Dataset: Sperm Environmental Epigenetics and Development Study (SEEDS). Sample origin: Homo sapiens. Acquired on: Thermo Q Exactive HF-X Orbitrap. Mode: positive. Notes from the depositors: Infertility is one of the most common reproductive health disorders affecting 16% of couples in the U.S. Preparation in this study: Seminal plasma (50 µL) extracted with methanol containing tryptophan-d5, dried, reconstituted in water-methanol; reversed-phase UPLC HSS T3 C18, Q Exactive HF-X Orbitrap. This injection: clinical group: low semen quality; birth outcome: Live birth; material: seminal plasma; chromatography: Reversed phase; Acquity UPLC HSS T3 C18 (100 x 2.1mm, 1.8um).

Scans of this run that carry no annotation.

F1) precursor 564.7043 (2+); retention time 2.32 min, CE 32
Peak m/z:
84.0447,84.0807,110.0716,129.1026,195.0880,249.5980,250.0938,305.1135,305.6090,314.1227,323.1192,369.6334,378.1510,378.6430,413.1290,427.1293,436.1368,443.1651,451.6758,482.1742,482.6764,491.1781,491.6777,500.1830,500.6836,555.7002,556.1988,564.7047
abundance:
42,68,122,31,34,114,24,48,27,29,23,40,67,37,40,26,30,32,31,49,34,295,144,77,46,106,65,999

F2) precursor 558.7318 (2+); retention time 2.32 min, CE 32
Peak m/z:
84.0442,84.0807,101.0708,102.0547,110.0715,130.0498,147.0495,147.0765,148.0797,195.0767,213.0864,241.0820,255.1078,258.1085,272.1337,352.1147,369.1405,386.2119,387.1510,388.1557,404.1842,484.6871,501.2360,549.2087,633.2536,713.2781,730.3102,731.3172
abundance:
237,49,68,70,90,435,43,999,46,61,82,140,58,45,51,48,53,74,272,54,54,83,196,80,53,59,730,151

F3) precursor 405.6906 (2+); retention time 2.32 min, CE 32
Peak m/z:
84.0446,84.0809,90.0552,102.0552,110.0714,126.0551,129.1026,130.0499,147.0770,166.0542,195.0787,203.1036,213.0879,218.1513,240.1375,252.0672,285.6563,350.1483,352.6533,370.1743,378.1385,381.1057,396.6854,397.1789,405.6909,425.0945,433.2399,465.1724
abundance:
280,495,65,68,735,55,484,108,215,125,75,79,63,89,63,56,59,77,189,97,180,58,77,190,999,181,75,84

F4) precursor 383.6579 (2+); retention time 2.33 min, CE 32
Peak m/z:
70.0651,72.0806,84.0446,84.0808,102.0544,110.0710,112.0866,116.0707,129.1019,130.0488,136.0764,181.0621,195.0831,196.0609,226.1224,227.0648,235.1436,244.0947,254.1232,266.0734,335.1325,335.6350,375.1469,375.6301,381.1048,383.6578,386.2122,744.3229
abundance:
65,125,183,78,40,75,28,35,70,29,101,31,25,25,23,36,58,32,43,41,127,22,34,46,45,999,68,41

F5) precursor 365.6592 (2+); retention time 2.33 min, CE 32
Peak m/z:
70.0290,70.0653,84.0450,87.0554,88.0395,110.0716,112.0873,116.0707,150.0187,167.0456,168.0294,185.0561,196.0620,255.1100,272.1359,327.6290,340.1188,348.6328,386.2157,387.1711,484.1974,501.2404,502.2354,556.2041,557.1960,581.1965,598.2301,616.2596
abundance:
249,999,154,608,260,76,83,737,58,85,113,295,78,102,141,55,69,66,131,81,60,422,87,58,92,79,78,156

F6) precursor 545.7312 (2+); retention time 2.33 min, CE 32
Peak m/z:
84.0446,84.0808,101.0710,102.0552,110.0715,129.1023,148.0599,167.0926,178.0613,181.0612,195.0879,221.1049,227.0657,244.0936,266.1609,276.1551,314.1330,350.6633,355.1251,470.2385,472.2055,472.7035,536.7292,537.2225,545.7316,607.2903,621.2240,815.3040
abundance:
133,201,95,35,375,232,33,64,29,42,136,29,73,37,41,94,49,33,70,35,171,63,97,61,999,29,42,35

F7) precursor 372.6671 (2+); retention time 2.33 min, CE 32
Peak m/z:
70.0289,70.0652,84.0449,87.0553,88.0395,102.0549,112.0867,116.0707,157.0610,171.0769,181.0610,196.0610,199.0710,216.0977,226.0824,244.0936,255.1102,272.1354,326.1202,334.6321,355.6397,356.1419,386.2168,501.2415,502.2493,553.1980,630.2737,640.2639
abundance:
81,999,89,359,233,174,104,703,76,79,70,98,106,212,91,87,92,77,140,109,231,85,151,395,89,84,119,86

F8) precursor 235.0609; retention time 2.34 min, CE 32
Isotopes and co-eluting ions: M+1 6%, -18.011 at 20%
Peak m/z:
70.0654,84.0443,84.0818,84.9595,102.0552,110.0715,131.8494,133.1042,140.9093,142.0868,148.9911,160.0617,171.0128,189.0070,189.1305,195.0894,217.0511,235.0610
abundance:
15,17,21,14,27,41,13,14,16,25,15,18,14,16,45,19,32,999

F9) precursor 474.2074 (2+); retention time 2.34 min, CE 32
Peak m/z:
70.0654,84.0442,84.0810,88.0394,110.0716,115.0499,129.0662,129.1022,133.0608,157.0977,185.0931,186.1238,204.1352,209.0562,226.0821,227.0659,244.0924,261.1535,348.1855,370.2076,445.2405,456.6868,465.6902,474.2037,532.2654,647.2928,704.3199,705.3135
abundance:
248,137,145,508,365,84,92,661,999,104,99,252,106,108,132,281,635,150,101,134,417,215,143,227,219,112,588,145

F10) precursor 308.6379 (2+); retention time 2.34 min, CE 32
Peak m/z:
70.0288,70.0653,74.0238,84.0444,84.0807,87.0553,88.0392,91.0216,102.0550,110.0717,112.0870,116.0705,130.0504,163.0430,180.0684,185.0555,213.0495,218.8680,251.5963,255.1107,258.8617,272.1363,279.1018,341.1584,386.1947,387.1584,501.2231,502.1910
abundance:
463,999,132,308,67,245,187,64,75,126,116,662,136,321,84,90,77,91,207,104,85,165,63,66,162,303,276,202

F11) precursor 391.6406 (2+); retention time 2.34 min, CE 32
Peak m/z:
70.0290,70.0653,87.0558,112.0875,116.0707,129.1024,140.0819,141.0664,149.0237,152.0717,158.0937,195.0771,196.0612,237.0975,254.0460,254.1250,276.5938,277.0928,277.5880,281.0573,282.0458,299.0655,317.0822,334.1057,343.1129,382.6353,383.1378,391.6397
abundance:
139,390,209,128,218,102,113,118,711,175,198,142,89,86,118,549,279,124,86,155,141,232,174,189,171,837,231,999

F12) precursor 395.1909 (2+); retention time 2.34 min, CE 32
Peak m/z:
60.0448,72.0808,84.0445,84.0810,88.0397,101.0712,102.0550,110.0714,120.0810,129.0667,129.1024,134.0450,157.0973,181.0617,222.1258,226.0780,226.1222,239.1516,240.1344,262.1412,336.1656,337.1516,372.1887,373.1741,385.6449,390.1950,476.9124,546.2908
abundance:
130,210,527,439,84,161,199,189,760,120,999,108,72,134,66,158,116,147,252,208,127,417,116,256,114,129,114,99

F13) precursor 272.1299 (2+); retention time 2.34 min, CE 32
Peak m/z:
56.0499,70.0655,72.0814,80.2797,84.0446,85.0482,102.0556,110.0719,112.0872,115.0865,129.0661,130.0507,195.0798,209.0935,231.6105,240.6146,254.6121,255.1094,263.6198,268.1426,286.1491,304.1624,379.1738,396.1983,397.1844
abundance:
65,192,68,43,999,54,161,83,154,61,151,107,78,69,54,124,294,272,60,114,86,79,151,129,236

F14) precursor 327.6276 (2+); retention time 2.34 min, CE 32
Peak m/z:
70.0288,70.0652,71.0683,84.0449,88.0398,97.0394,98.9839,110.0710,112.0874,115.0862,116.0710,125.0343,143.0457,171.0391,196.0611,212.1037,227.0656,238.0874,255.1115,272.1356,302.7975,315.1767,318.6060,341.1567,387.1657,539.1852,557.2041,558.1973
abundance:
80,999,34,61,135,43,94,54,71,37,249,143,48,40,83,38,36,34,59,74,50,35,51,47,91,62,152,35

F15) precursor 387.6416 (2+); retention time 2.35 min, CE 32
Peak m/z:
84.0445,101.0709,102.0551,129.0661,130.0500,147.0766,147.0972,148.0793,167.0814,195.0765,213.0863,241.0817,258.1083,352.1151,369.1405
abundance:
265,98,100,38,519,999,23,45,42,88,76,176,45,26,43

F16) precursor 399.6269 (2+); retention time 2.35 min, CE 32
Peak m/z:
70.0653,84.0445,87.0551,102.0549,110.0715,112.0869,116.0709,147.0774,152.0704,169.0964,189.0381,196.0608,254.1237,270.0171,271.5812,284.5797,293.5860,308.0479,324.5948,328.0966,333.5792,342.0968,342.5960,351.1009,372.6088,390.6228,391.1202,399.6226
abundance:
583,519,253,134,306,206,345,130,367,133,136,267,490,275,149,175,404,145,143,232,136,499,186,141,129,221,214,999

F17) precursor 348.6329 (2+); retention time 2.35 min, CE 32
Peak m/z:
70.0289,70.0653,71.0684,84.0443,88.0394,98.0233,99.0073,110.0711,112.0872,115.0863,116.0707,150.0184,168.0284,185.0920,195.0396,195.0791,196.0596,255.1076,272.1357,315.1790,387.1620,467.1490,484.1835,501.2468,553.1972,581.1964,582.1820,599.2075
abundance:
210,999,47,48,97,35,72,51,89,36,445,81,87,34,55,48,84,65,73,36,62,63,71,97,47,89,51,52

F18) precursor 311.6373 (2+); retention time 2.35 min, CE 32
Peak m/z:
60.0446,70.0291,70.0650,72.0809,83.7560,84.0440,84.0805,88.0391,105.0661,106.0499,110.0712,112.0361,113.9596,116.0710,127.0873,130.4161,136.0760,137.0791,142.0870,147.0765,148.0788,181.0602,187.1081,199.0690,215.1028,216.0970,236.4022,286.1098
abundance:
426,147,118,182,76,225,152,120,106,477,100,82,107,98,134,84,235,139,136,173,103,103,999,99,255,288,90,84

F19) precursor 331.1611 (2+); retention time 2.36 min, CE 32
Peak m/z:
70.0289,72.0808,74.0238,83.0604,84.0445,84.0807,88.0386,101.0710,127.0513,129.1024,130.1052,134.0451,145.0612,157.0983,173.0558,222.1241,226.1187,228.1347,239.1513,240.1338,262.1389,272.1241,331.1624,372.1888,373.1716,390.1969,489.2632,546.2858
abundance:
411,583,71,47,54,206,69,109,102,999,52,124,230,73,218,58,359,54,189,293,224,69,108,186,314,167,92,118

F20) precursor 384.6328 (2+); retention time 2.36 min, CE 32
Peak m/z:
70.0286,70.0654,87.0550,116.0703,140.0818,195.0779,196.0600,204.0705,224.0333,241.0619,251.0366,252.5788,254.1247,269.0443,269.5911,270.0905,285.0529,310.0887,318.0969,318.6010,327.1032,327.6067,336.1064,366.6231,367.1213,375.6281,376.1258,384.6363
abundance:
101,358,108,129,118,131,106,113,179,222,162,89,544,116,133,133,78,120,90,118,217,175,119,364,215,999,308,834

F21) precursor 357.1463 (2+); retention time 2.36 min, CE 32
Peak m/z:
70.0288,70.0653,72.0807,84.0809,87.0555,88.0394,110.0716,112.0875,116.0708,164.1189,167.0441,185.0556,195.0411,209.1400,253.0941,255.1109,272.1374,291.1049,295.8132,300.1098,352.1653,386.2051,484.1898,501.2386,502.2370,581.2049,598.2194,599.2214
abundance:
183,999,72,87,66,337,528,89,565,47,80,184,62,92,49,92,65,61,49,63,73,73,61,144,47,61,83,87

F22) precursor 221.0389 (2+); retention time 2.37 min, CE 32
Peak m/z:
61.0569,84.0444,84.0807,84.9603,104.1073,112.1123,115.0070,124.0759,129.1389,144.9569,148.9895,155.9741,175.0314,175.0875,179.0215,189.0330,190.9686,202.9695,207.0202,239.0137,241.0275,266.0223,268.0428,284.0323,285.0195,286.0486,312.0258,313.3125
abundance:
48,999,110,88,182,156,53,71,79,65,61,59,56,148,81,118,60,86,60,107,76,86,73,127,104,141,98,62

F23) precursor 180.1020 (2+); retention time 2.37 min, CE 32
Peak m/z:
68.9970,70.9419,72.0805,84.9596,94.0652,103.4989,103.9391,105.0332,107.0492,109.0278,110.0714,120.0807,134.0595,134.0964,147.9654,150.0178,162.0134,165.9756,178.0499,180.1019,196.0607,216.4423,216.8207
abundance:
15,16,57,83,48,17,77,16,26,18,18,33,47,20,87,26,18,29,68,999,14,15,17

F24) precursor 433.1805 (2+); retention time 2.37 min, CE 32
Peak m/z:
70.0658,84.0444,102.0551,105.0667,110.0717,116.0710,129.1021,130.0506,158.0922,171.0764,175.1194,199.0745,203.0659,217.0818,304.1640,307.6259,350.6486,359.6534,360.1551,368.6585,369.1623,415.1931,423.6954,424.1971,424.6781,534.2531,614.2352,649.2814
abundance:
288,576,212,291,712,244,242,463,294,264,999,295,240,564,821,328,566,904,338,963,271,287,200,236,274,777,207,760

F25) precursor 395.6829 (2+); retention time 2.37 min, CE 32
Peak m/z:
70.0289,72.0809,84.0445,84.0809,88.0394,101.0709,102.0551,129.1023,134.0448,139.0506,181.0610,222.1246,226.1211,227.0651,239.1503,240.1341,245.1095,262.1396,284.0875,337.1508,355.1611,356.1620,372.1880,373.1719,374.1742,383.1564,390.1980,546.2870
abundance:
71,678,578,333,85,165,229,999,207,55,148,79,106,125,191,350,61,385,98,300,499,69,174,427,58,99,168,52

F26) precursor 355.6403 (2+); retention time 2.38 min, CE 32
Peak m/z:
70.0288,70.0653,72.0807,84.0445,84.0810,87.0548,88.0395,102.0546,110.0716,112.0873,115.0869,116.0706,129.1032,136.0392,181.0610,195.0795,196.0610,227.0659,255.1093,272.1347,298.6019,307.0541,325.0660,346.6346,355.6399,386.2122,595.1958,596.1934
abundance:
86,999,267,145,82,50,168,45,362,121,67,471,73,70,42,38,85,57,68,42,88,48,117,49,233,112,42,78

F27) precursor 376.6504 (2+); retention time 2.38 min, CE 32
Peak m/z:
70.0652,87.0551,112.0866,115.0862,116.0707,155.0422,185.0572,196.0618,212.1038,226.1269,252.0573,255.1084,272.1384,289.1601,319.1166,319.6227,320.1290,328.1246,367.0849,368.1390,368.6317,376.6501,386.2143,404.1858,484.1884,501.2412,502.2411,730.3010
abundance:
64,23,24,24,26,32,16,26,14,18,121,41,25,23,21,61,19,111,29,95,17,999,68,36,13,128,15,36

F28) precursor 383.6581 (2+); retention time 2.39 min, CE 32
Peak m/z:
70.0654,72.0807,87.0550,102.0549,112.0872,116.0702,195.0755,196.0607,209.1029,212.1036,216.0999,244.0920,254.1253,255.1097,272.1389,289.1611,335.1326,335.6349,355.1668,375.1439,375.6370,381.1017,383.6583,386.2130,501.2390,647.2784,744.3322,745.3138
abundance:
54,27,14,14,22,33,18,24,15,16,15,20,21,19,17,19,121,24,13,47,16,31,999,60,18,24,52,13

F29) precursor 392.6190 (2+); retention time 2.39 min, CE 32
Peak m/z:
70.0289,70.0653,87.0553,88.0398,112.0867,116.0706,133.0608,141.0656,152.0708,158.0925,196.0598,254.1239,255.1238,269.0624,277.5804,278.0738,299.0701,308.0417,326.5831,335.0867,344.0967,374.6160,375.1114,383.1323,383.6179,384.1153,392.6201,540.1911
abundance:
446,999,502,417,193,688,374,201,263,301,347,838,226,219,235,197,195,311,211,503,193,228,210,463,687,270,906,244

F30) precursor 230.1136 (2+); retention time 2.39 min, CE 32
Peak m/z:
60.0559,70.0652,82.0652,84.0445,102.0554,110.0601,111.0630,112.0871,116.0707,128.0709,154.0600,156.5871,157.0866,158.0917,165.5918,171.0770,175.1192,195.0768,196.0603,212.1025,213.0876,221.1086,227.1031,269.1247,286.1505,287.1411,304.1612,330.1786
abundance:
45,141,251,397,98,999,47,81,186,302,61,777,100,70,201,48,484,50,119,183,49,134,43,54,338,60,259,116

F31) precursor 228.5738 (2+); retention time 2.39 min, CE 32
Peak m/z:
70.0651,72.0806,84.0445,102.0551,142.0864,148.0398,148.5498,157.5549,169.5546,171.0600,178.5601,180.0656,183.5522,183.9124,192.0653,197.0587,197.5506,201.9229,206.0632,206.5645,210.9898,213.9230,220.0611,228.5737,230.9989,247.0127,300.0862,328.0843
abundance:
38,42,152,79,104,45,74,133,157,73,90,39,78,355,56,53,131,100,999,168,42,64,98,123,63,35,32,35

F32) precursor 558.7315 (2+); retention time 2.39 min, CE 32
Peak m/z:
84.0444,88.0388,110.0722,110.0872,112.0877,115.0867,130.0506,147.0768,189.2801,209.1382,237.1381,241.0819,255.1147,272.1366,301.7292,387.1508,388.1666,486.2166,501.2471,514.2194,541.1737,552.8980,553.2184,701.2217,730.3079,731.3151
abundance:
215,103,666,138,133,131,438,999,107,115,137,160,136,186,106,339,284,184,131,121,188,252,277,119,758,147

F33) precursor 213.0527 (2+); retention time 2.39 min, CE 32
Peak m/z:
70.0655,84.0447,84.0810,85.0764,88.0757,102.0553,110.0721,112.1121,116.0712,129.1392,130.0513,144.9982,147.0770,159.0142,166.9666,167.0841,171.0785,183.9126,185.9278,190.5426,191.0467,196.0567,198.9830,201.9231,220.2332,251.0362,269.0421,302.7923
abundance:
999,549,195,188,366,150,683,144,383,398,151,141,159,386,127,150,305,593,127,157,120,467,135,152,111,125,146,127

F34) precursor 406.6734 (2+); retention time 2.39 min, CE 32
Peak m/z:
72.0809,84.0445,84.0811,88.0393,101.0706,102.0551,110.0713,129.1023,134.0450,136.0758,148.0606,156.0271,239.1482,240.1353,262.1393,267.0592,324.1659,342.1526,355.1610,373.1761,383.1559,397.6696,398.1685,406.6740,435.2358,546.2876,568.2687,772.3611
abundance:
281,496,230,68,124,383,207,462,83,77,83,93,134,168,135,82,82,117,274,87,100,999,341,846,115,70,90,127

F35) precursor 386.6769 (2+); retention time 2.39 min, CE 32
Peak m/z:
70.0651,72.0809,84.0444,84.0808,88.0396,101.0709,129.1024,130.0500,134.0450,147.0766,181.0608,222.1237,226.1208,227.0650,239.1502,240.1343,241.0806,262.1397,272.1332,284.0864,319.1417,337.1503,355.1616,356.1646,372.1867,373.1729,383.1550,390.2007
abundance:
62,688,496,345,89,164,999,249,206,423,141,95,132,95,186,350,71,390,68,120,59,251,565,77,161,375,114,133

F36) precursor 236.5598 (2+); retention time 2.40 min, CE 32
Peak m/z:
70.0292,72.0808,73.0471,84.0444,102.0550,107.0525,130.0503,132.9874,156.0435,177.0491,188.9693,191.0468,192.9659,204.9650,206.9797,207.0699,213.5565,214.0492,222.9787,223.0635,225.0353,227.0469,243.0433,254.0587,298.0488,299.0498,316.0575,326.0432
abundance:
41,152,49,466,999,42,132,80,47,71,59,89,62,80,82,94,64,294,120,449,55,85,181,101,654,79,50,173

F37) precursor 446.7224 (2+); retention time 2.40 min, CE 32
Peak m/z:
70.0656,72.0812,74.0602,84.0446,84.0805,101.0711,106.0500,110.0723,119.0811,129.1026,195.0786,216.0983,217.0827,230.1159,234.1117,314.1088,321.1572,330.1734,338.6877,376.6837,385.1972,385.6899,394.1941,428.2573,437.7175,438.2112,446.7215,663.3452
abundance:
251,453,730,888,744,679,729,302,824,999,273,267,441,500,200,201,197,207,239,201,228,337,199,245,304,322,534,337

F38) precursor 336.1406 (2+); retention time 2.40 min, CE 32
Peak m/z:
70.0286,70.0653,71.0686,72.0803,82.0288,84.0441,84.0805,88.0393,102.0549,110.0714,112.0866,115.0872,116.0708,125.0345,129.1023,143.0450,195.0832,196.0612,255.1100,272.1377,279.0963,341.1579,386.1995,387.1654,442.1661,540.1874,556.2037,557.1945
abundance:
76,999,40,38,39,34,60,71,45,102,74,35,536,72,62,45,33,37,85,80,49,33,53,63,67,34,76,134

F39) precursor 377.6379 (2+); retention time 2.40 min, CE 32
Peak m/z:
70.0285,70.0654,72.0809,84.0444,84.0809,87.0549,88.0393,110.0712,116.0701,129.1023,181.0612,222.1264,226.1211,227.0659,240.1353,252.0572,272.1294,284.0858,320.1256,328.6238,337.1511,355.1618,368.6372,369.1362,373.1711,386.2117,454.2302,502.2452
abundance:
102,175,547,430,244,110,179,96,127,999,154,147,141,120,407,194,93,107,114,198,384,444,230,119,614,100,93,195

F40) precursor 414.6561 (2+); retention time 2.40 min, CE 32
Peak m/z:
60.0447,84.0445,84.0809,102.0549,104.0531,105.0663,106.0498,110.0716,129.1025,181.0616,195.0863,226.1042,226.5962,283.6152,284.1110,292.6208,339.1323,339.6239,348.1370,348.6370,350.1364,396.6448,405.6511,406.1487,414.6562,480.8803,481.2123,517.8943
abundance:
877,601,672,199,273,362,193,674,681,200,195,350,266,364,291,397,351,192,508,172,383,167,999,438,904,228,173,199

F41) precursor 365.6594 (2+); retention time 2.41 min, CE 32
Peak m/z:
70.0293,70.0653,87.0554,88.0393,112.0864,115.0875,116.0708,150.0197,167.0453,168.0300,185.0564,196.0611,255.1084,272.1356,327.6299,340.1203,365.6617,386.2091,387.1649,484.1893,501.2396,502.2358,556.2214,557.1949,599.2064,616.2618,617.2728,626.2583
abundance:
251,999,553,191,74,52,778,67,109,99,295,58,102,99,67,89,60,140,54,52,424,60,69,69,53,154,58,58

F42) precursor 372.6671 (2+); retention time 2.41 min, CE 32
Peak m/z:
70.0291,70.0653,84.0448,87.0554,88.0395,102.0551,112.0873,116.0707,157.0622,171.0763,181.0604,196.0614,199.0721,216.0984,226.0821,244.0933,255.1087,272.1352,298.6026,326.1252,334.6347,354.6577,355.6423,356.1402,386.2167,501.2416,630.2657,640.2669
abundance:
73,999,69,333,251,141,104,696,48,78,76,91,85,177,70,68,92,65,49,95,84,73,223,57,130,292,73,67

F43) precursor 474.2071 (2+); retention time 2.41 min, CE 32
Peak m/z:
70.0654,84.0441,84.0807,88.0394,110.0708,129.0685,129.1022,133.0610,157.0972,184.0716,185.0915,186.1239,204.1347,209.0554,226.0802,227.0657,244.0926,261.1568,348.1882,370.2137,445.2424,446.2469,456.6885,465.6990,474.2112,532.2747,704.3229,705.3264
abundance:
242,117,136,487,102,121,621,999,112,76,98,234,96,84,142,284,553,150,103,127,456,83,195,149,184,244,539,135

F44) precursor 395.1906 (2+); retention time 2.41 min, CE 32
Peak m/z:
70.0290,72.0809,84.0445,84.0809,88.0397,101.0709,102.0554,129.1024,134.0448,181.0603,222.1241,226.1203,227.0652,239.1504,240.1349,245.1190,257.1628,262.1403,284.0886,319.1470,331.1616,337.1500,355.1614,372.1890,373.1712,383.1564,390.1995,546.2991
abundance:
74,681,575,312,97,151,208,999,202,162,90,95,123,210,377,68,69,414,121,52,54,309,585,158,471,129,208,59

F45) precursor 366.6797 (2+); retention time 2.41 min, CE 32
Peak m/z:
70.0289,70.0653,71.0689,72.0811,84.0447,87.0554,88.0393,102.0552,116.0707,117.0743,124.0404,129.1028,141.0657,159.0767,185.0561,186.0602,187.0714,255.1117,258.1474,272.1353,328.1310,501.2406,502.2462,546.2929,599.2343,600.2150,616.2609,617.2608
abundance:
311,999,114,137,91,620,250,153,714,159,100,124,356,413,298,96,270,90,103,112,81,204,390,325,84,89,92,228

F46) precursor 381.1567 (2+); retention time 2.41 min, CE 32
Peak m/z:
60.0447,70.0286,70.0653,76.0395,84.0444,88.0394,110.0717,129.0663,133.0610,145.0605,163.0716,172.0715,185.0932,202.0818,209.0561,226.0816,227.0647,242.1187,244.0930,259.1048,260.1249,277.1199,277.6153,286.1283,300.1268,301.1128,484.1746,502.1896
abundance:
155,49,999,101,71,182,82,43,345,56,200,50,103,53,41,45,105,91,241,57,162,51,50,86,44,54,59,146

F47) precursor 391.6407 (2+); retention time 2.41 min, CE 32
Peak m/z:
70.0287,70.0653,87.0550,88.0398,129.1027,130.1056,133.0601,149.0233,195.0778,240.1510,244.0913,254.0458,254.1237,276.5931,277.0916,281.0511,282.0413,299.0654,317.0783,334.1064,343.1111,373.1921,374.1754,382.6348,383.1351,391.6403,466.2042,540.2025
abundance:
97,338,97,189,197,107,240,249,139,97,124,138,440,155,131,123,114,238,133,149,108,128,113,745,349,999,95,279

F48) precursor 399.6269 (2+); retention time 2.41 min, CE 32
Peak m/z:
70.0653,72.0807,84.0445,87.0557,110.0717,116.0705,130.0490,147.0766,152.0710,196.0610,226.1199,254.1233,270.0185,275.5773,276.0710,284.5836,285.0759,293.5864,308.0420,328.0997,328.5984,342.0944,342.6112,351.1008,355.1679,390.6124,391.1203,399.6257
abundance:
511,346,237,202,123,324,198,451,291,249,195,454,223,151,142,192,161,401,138,171,152,473,377,158,244,223,362,999

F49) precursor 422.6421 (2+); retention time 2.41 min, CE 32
Peak m/z:
70.0290,72.0811,84.0445,84.0808,102.0550,129.1024,134.0460,155.0813,291.6029,300.6081,329.6011,335.1194,338.1112,338.6099,339.0831,347.1195,347.6172,349.1196,356.1198,358.1211,362.1232,395.6270,396.1201,404.6307,405.1282,413.6380,414.1367,422.6416
abundance:
340,210,504,584,300,314,118,171,189,205,146,188,180,162,128,315,177,158,275,235,231,178,180,692,345,999,337,434

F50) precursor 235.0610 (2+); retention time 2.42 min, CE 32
Peak m/z:
58.7623,64.2746,70.0649,81.2480,84.0445,102.0548,110.0719,110.6766,133.1059,137.0053,170.5462,189.1319,199.1170,216.9931,217.0499,217.2462,235.0613,296.0539,336.9920
abundance:
14,12,18,12,23,45,16,12,13,14,14,59,24,15,27,13,999,25,13

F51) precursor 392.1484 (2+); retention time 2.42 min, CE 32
Peak m/z:
70.0289,70.0652,84.0447,87.0555,88.0394,116.0705,133.0609,149.0242,185.0539,195.0777,227.0672,244.0926,251.0354,254.0453,254.1248,276.5943,277.0934,281.0557,299.0663,317.0803,334.1100,343.1132,353.6235,374.6246,382.6354,383.1365,383.6273,540.2040
abundance:
244,871,204,170,562,233,750,279,179,248,196,360,164,213,766,312,262,204,485,255,200,223,193,364,999,553,301,910
